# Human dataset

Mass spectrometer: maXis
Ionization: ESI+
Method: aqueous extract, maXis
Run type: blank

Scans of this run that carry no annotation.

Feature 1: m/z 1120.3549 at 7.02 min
Product m/z|Relative intensity
120.080|634
129.101|342
133.058|543
136.077|468
156.102|311
183.113|354
216.098|458
229.085|667
229.123|335
231.099|311
244.091|999
246.109|449
278.104|335
330.132|468
357.139|807
357.179|330
374.162|420
468.213|313

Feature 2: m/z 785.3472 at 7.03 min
Product m/z|Relative intensity
110.073|250
120.080|868
129.101|999
136.077|428
159.074|239
159.092|348
169.172|230
171.111|260
172.114|239
173.125|285
187.144|264
201.120|228
208.111|233
213.091|247
241.133|264
254.153|239
345.183|223
356.148|244

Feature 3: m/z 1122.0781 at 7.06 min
Product m/z|Relative intensity
102.056|276
120.082|886
129.103|408
136.075|639
229.084|276
242.188|258
244.094|999
244.123|329
245.102|335
246.111|364
312.156|360
319.201|280
357.142|417
375.210|331
471.244|260
571.275|269
680.381|333
703.350|302

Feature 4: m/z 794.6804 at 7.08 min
Product m/z|Relative intensity
110.071|364
120.079|892
127.052|289
129.102|999
136.075|404
159.089|571
166.055|257
173.057|255
181.105|278
198.123|265
201.125|353
212.102|351
226.157|295
240.144|377
245.082|280
258.147|349
337.146|259
498.273|308

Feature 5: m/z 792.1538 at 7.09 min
Product m/z|Relative intensity
101.073|426
110.073|351
120.080|441
129.102|754
136.076|999
159.093|485
170.059|395
173.131|581
185.090|552
185.161|392
189.084|372
195.116|423
197.159|421
213.084|408
258.156|359
273.126|356
475.241|395
571.314|390

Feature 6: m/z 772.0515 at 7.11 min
Product m/z|Relative intensity
120.080|629
121.088|253
129.103|999
136.075|578
159.090|372
169.135|239
170.063|245
171.114|335
201.123|321
212.094|304
216.096|247
228.137|264
234.125|241
240.133|306
243.132|276
284.143|253
670.370|284
734.378|243

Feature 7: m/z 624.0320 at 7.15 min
Product m/z|Relative intensity
331.952|25
393.970|44
413.976|29
415.974|21
455.987|32
475.994|42
477.989|78
540.004|156
541.011|24
558.016|58
622.029|999
624.031|34

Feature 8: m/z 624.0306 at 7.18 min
Product m/z|Relative intensity
289.943|22
331.954|27
393.971|56
413.980|32
415.971|23
455.984|41
475.993|41
477.989|85
540.004|154
541.008|26
558.016|60
622.029|999
624.034|40

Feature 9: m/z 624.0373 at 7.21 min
Product m/z|Relative intensity
331.953|25
351.960|24
393.971|44
413.973|30
415.974|32
455.989|42
457.984|20
475.995|47
477.988|76
540.008|152
558.015|53
622.030|999
624.033|37

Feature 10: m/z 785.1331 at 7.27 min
Product m/z|Relative intensity
103.056|194
110.071|254
120.082|999
129.102|511
136.078|494
157.095|195
159.092|583
183.148|214
213.089|320
213.156|226
216.097|265
221.124|195
225.123|235
246.139|234
278.115|205
293.166|200
298.161|239
398.221|229

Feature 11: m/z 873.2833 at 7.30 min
Product m/z|Relative intensity
102.060|293
110.071|346
120.082|999
129.102|676
136.075|743
156.100|323
159.092|456
173.127|298
185.119|300
197.165|376
198.091|318
202.089|408
211.141|336
223.126|353
235.108|313
240.137|386
306.117|350
371.157|356

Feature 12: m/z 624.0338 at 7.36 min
Product m/z|Relative intensity
289.941|22
331.953|29
351.960|27
393.969|47
413.974|42
415.972|31
455.986|43
475.995|37
477.990|69
540.005|168
541.009|25
558.018|53
622.029|999
624.036|27
